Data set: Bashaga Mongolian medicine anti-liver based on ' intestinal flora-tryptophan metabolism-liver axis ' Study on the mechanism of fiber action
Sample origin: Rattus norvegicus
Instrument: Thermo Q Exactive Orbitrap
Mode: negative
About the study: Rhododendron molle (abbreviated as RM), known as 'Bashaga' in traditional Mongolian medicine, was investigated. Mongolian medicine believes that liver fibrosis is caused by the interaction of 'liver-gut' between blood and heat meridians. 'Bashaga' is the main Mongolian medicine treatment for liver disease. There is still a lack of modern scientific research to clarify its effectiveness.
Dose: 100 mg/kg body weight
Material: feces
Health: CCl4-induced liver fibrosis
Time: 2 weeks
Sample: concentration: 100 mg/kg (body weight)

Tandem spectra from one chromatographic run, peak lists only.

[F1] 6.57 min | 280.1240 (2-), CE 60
over 30%: 96.9586 | 10 to 30%: 79.9557 | up to 10%: 92.3434 95.9507 120.2964 126.9033 201.5582 229.6987 326.7066 521.1334

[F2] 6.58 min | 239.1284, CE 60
over 30%: 101.9237 139.0386 | 10 to 30%: 61.9868 95.0488

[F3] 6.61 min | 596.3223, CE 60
over 30%: 50.9222 58.0045 96.9545 118.0283 237.1599 317.7807

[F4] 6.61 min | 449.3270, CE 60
over 30%: 59.0098 131.9384 208.1863 213.8358 330.2626 356.4311 439.8128 441.4373

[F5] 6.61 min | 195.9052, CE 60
over 30%: 103.9188 160.8410 | 10 to 30%: 61.9869

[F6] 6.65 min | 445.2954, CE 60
over 30%: 53.3353 56.3795 56.8836 57.2905 81.6975 82.9206 92.3414 122.6849 188.6366 195.7058

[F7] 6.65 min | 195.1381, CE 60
over 30%: 103.9188 | 10 to 30%: 61.9869 160.8410

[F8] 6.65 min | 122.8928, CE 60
over 30%: 50.2409 55.5666 61.7540 76.4514 92.3418 106.8214 110.8040

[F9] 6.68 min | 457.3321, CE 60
over 30%: 187.8695 192.9830 420.0860 457.3293

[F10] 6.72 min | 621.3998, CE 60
over 30%: 70.9173 92.9289 99.9627 317.9359

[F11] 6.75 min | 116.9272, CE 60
over 30%: 99.9243 | 10 to 30%: 100.9245 116.9271

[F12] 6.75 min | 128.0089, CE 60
over 30%: 92.3438 | 10 to 30%: 51.2850 57.0625 58.9338 70.1219

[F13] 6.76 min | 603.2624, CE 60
over 30%: 52.9965 61.9869 270.9006 274.7850 457.5344 534.7601

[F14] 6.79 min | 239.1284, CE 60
over 30%: 101.9235 | 10 to 30%: 61.9868 | up to 10%: 52.9419 86.7365 92.3418 108.4572 140.2374 144.3236 168.4293 211.6468

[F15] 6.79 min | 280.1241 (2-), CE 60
over 30%: 96.9586 | 10 to 30%: 79.9556 92.3449 | up to 10%: 91.6408 93.4242 95.9508 114.8990 116.4142 122.3716 412.8938

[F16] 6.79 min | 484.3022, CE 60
over 30%: 61.9869 | up to 10%: 56.9202 361.1185 365.6865 422.6802

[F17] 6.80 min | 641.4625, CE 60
over 30%: 61.9869 345.1542 437.2293 521.1393

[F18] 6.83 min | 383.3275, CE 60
over 30%: 119.0429 123.0265 138.1819 153.8183

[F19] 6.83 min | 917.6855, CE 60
over 30%: 92.3446 | 10 to 30%: 63.9146 67.3628 90.5762 92.3384

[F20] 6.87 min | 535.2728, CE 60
over 30%: 79.9558 95.9509 96.9584 | 10 to 30%: 73.9313 83.0487 83.9644 165.9851 237.9931 243.2448 247.2253

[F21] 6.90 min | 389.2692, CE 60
over 30%: 52.2184 57.1326 65.8930 69.0329 82.5481 92.3431 159.6005 347.4941 389.2686

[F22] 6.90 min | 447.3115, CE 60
over 30%: 53.3652 57.2703 76.9871 77.8729 91.5709 92.3429 192.6902

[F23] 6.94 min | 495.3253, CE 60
over 30%: 78.9575 79.9558 96.9586 | 10 to 30%: 54.0119 67.0997 139.9527 170.8899 180.1915

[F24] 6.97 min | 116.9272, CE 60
over 30%: 99.9243 | 10 to 30%: 100.9242 116.9271

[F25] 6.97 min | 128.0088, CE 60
over 30%: 50.9087 54.2225 54.4691 58.9170 63.7613 65.3380 75.1142 84.6475 92.3401

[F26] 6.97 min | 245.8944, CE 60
over 30%: 61.9869 | up to 10%: 92.3429

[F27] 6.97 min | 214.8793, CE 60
over 30%: 61.9869 122.8928 | up to 10%: 123.8931 144.0079

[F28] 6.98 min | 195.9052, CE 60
over 30%: 103.9188 160.8409 | 10 to 30%: 61.9869

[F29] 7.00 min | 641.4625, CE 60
over 30%: 74.9151 345.6848 370.4138 401.1147

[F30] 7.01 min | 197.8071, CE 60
over 30%: 162.8380 | 10 to 30%: 61.9868 160.8406 | up to 10%: 55.0845 65.0366 97.0905 103.9190 118.9425 120.9908 163.8376
